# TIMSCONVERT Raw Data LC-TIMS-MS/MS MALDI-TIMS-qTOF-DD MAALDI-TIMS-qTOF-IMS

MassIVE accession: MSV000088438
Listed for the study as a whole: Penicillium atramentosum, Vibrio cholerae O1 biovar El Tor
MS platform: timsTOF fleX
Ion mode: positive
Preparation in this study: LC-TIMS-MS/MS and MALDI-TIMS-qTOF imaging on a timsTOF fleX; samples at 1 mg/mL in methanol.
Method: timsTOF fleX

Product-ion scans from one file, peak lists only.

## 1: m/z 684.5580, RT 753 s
684.5665: 29, 684.5623: 100, 682.5461: 42, 682.5214: 32, 493.3940: 38, 269.1020: 26, 133.0870: 40, 113.1339: 30, 109.1045: 27, 101.0708: 35

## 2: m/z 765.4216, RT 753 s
765.4306: 100, 765.4263: 25, 765.4219: 33, 765.4175: 18, 765.4131: 28, 763.4689: 16, 763.4121: 15, 538.1031: 12, 302.1103: 17, 112.0507: 18

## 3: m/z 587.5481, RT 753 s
587.5479: 100, 544.9467: 3, 132.1679: 3, 130.1626: 6, 130.1338: 1

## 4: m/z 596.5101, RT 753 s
596.5145: 100, 596.5106: 44, 580.4906: 49, 579.4973: 33, 579.4897: 58, 200.2407: 42, 200.2385: 78, 200.2340: 61, 133.0888: 36, 116.1456: 34

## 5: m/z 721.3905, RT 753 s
721.4007: 100, 721.3965: 78, 721.3922: 35, 721.3879: 36, 719.7930: 21, 513.2644: 12, 249.1745: 11, 133.0888: 13, 127.0391: 11, 106.0754: 14

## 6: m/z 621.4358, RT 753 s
621.4438: 26, 621.4399: 66, 621.4360: 100, 621.4320: 48, 621.4281: 27, 541.4515: 37, 475.4168: 20, 297.0775: 24, 123.0824: 34, 107.0869: 37

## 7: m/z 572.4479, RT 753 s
468.3830: 45, 467.3815: 43, 467.3781: 66, 467.3712: 88, 383.3178: 52, 383.3148: 46, 383.3117: 100, 299.1894: 96, 109.1045: 57, 95.0868: 58

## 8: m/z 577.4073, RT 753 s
577.4145: 22, 577.4107: 39, 577.4069: 100, 397.3322: 3, 207.1055: 3, 119.0865: 4, 109.1061: 3, 109.1012: 3, 102.1301: 3, 102.1285: 8

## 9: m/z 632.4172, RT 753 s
632.4237: 100, 632.4197: 31, 632.4158: 63, 632.4118: 44, 632.4078: 27, 630.4899: 27, 571.4304: 30, 119.0865: 28, 117.0705: 28, 103.0424: 35

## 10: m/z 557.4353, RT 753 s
557.4420: 100, 557.4382: 75, 557.4308: 67, 480.3672: 25, 441.2997: 23, 400.1943: 17, 397.2975: 32, 372.3217: 42, 313.1662: 22, 107.0869: 28

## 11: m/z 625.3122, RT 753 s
625.3184: 48, 625.3144: 100, 625.3104: 27, 625.3065: 31, 623.3243: 25, 611.3647: 23, 611.3530: 38, 610.3453: 26, 411.2071: 20, 126.0614: 20

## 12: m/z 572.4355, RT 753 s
572.4432: 69, 572.4357: 50, 572.4319: 58, 555.4178: 40, 555.4067: 34, 421.2399: 48, 415.2578: 100, 415.2546: 52, 265.1709: 31, 239.1474: 32

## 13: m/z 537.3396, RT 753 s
537.3446: 100, 537.3409: 37, 537.3373: 29, 537.3336: 41, 483.0586: 9, 397.1621: 10, 371.2339: 10, 156.0777: 10, 142.0624: 11, 127.0373: 15

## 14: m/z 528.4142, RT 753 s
528.4219: 58, 528.4110: 94, 512.3912: 42, 511.3901: 100, 411.2103: 40, 371.2309: 44, 309.1883: 30, 198.8656: 29, 177.1126: 47, 154.9702: 32

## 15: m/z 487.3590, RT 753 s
487.3645: 100, 487.3575: 48, 471.3357: 68, 471.3323: 27, 471.3289: 36, 277.2191: 25, 225.0911: 27, 200.2407: 24, 133.0870: 21, 121.0658: 24

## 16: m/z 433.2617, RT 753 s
367.1985: 8, 367.1864: 10, 354.3137: 7, 354.3107: 15, 354.3078: 9, 354.3048: 9, 353.3090: 31, 353.3061: 100, 353.3031: 59, 353.3001: 30

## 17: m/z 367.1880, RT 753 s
367.1894: 100, 367.1864: 14, 307.2463: 6, 279.1775: 7, 244.2328: 6, 195.1239: 7, 178.1214: 8, 142.9434: 17, 142.9415: 19, 142.9396: 20

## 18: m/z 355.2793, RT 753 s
355.2841: 100, 355.2781: 32, 310.1198: 3, 309.2939: 6

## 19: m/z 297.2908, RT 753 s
297.2927: 61, 297.2900: 100, 268.2368: 51, 254.2867: 61, 186.2281: 46, 186.2259: 52, 97.1038: 50

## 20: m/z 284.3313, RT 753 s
284.3340: 44, 284.3313: 100, 186.2238: 11

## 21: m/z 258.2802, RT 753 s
258.2838: 100, 258.1721: 3, 258.1263: 4, 257.2664: 8

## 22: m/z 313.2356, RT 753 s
313.2389: 43, 313.2361: 100, 313.2333: 21, 295.2554: 7, 123.1175: 3, 100.1135: 3

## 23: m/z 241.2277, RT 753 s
241.2316: 43, 241.2267: 83, 241.2242: 40, 200.2027: 47, 198.2266: 54, 198.2243: 100, 171.1571: 52, 112.1160: 53, 112.1126: 46

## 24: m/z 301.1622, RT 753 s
301.1662: 100, 301.1634: 41, 301.1607: 24, 301.1579: 30, 264.9883: 18, 241.0107: 19, 231.0861: 22, 201.2415: 27, 143.0379: 30, 119.0865: 21

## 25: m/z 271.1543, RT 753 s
271.1564: 100, 271.1538: 83, 271.1512: 27, 215.0952: 12, 213.0121: 17

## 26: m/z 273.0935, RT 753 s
233.8569: 100, 133.9324: 84

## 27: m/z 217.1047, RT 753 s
217.1326: 3, 217.1093: 15, 217.1069: 100, 217.1046: 44, 216.1348: 5

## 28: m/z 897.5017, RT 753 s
897.5076: 42, 897.5028: 36, 897.4981: 100, 897.4886: 14, 851.3659: 22, 679.4862: 19, 677.4651: 16, 155.1099: 19

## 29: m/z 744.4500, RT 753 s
744.4551: 100, 744.4508: 55, 271.0992: 36, 265.1735: 33, 223.1205: 34, 131.0855: 35, 115.0786: 33, 105.0735: 52, 105.0719: 94, 105.0703: 99

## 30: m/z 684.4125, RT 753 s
648.9309: 68, 585.0914: 48, 541.4515: 57, 177.1147: 48, 173.0998: 59, 121.0797: 79, 121.0710: 49, 121.0675: 61, 121.0658: 100, 96.9232: 52
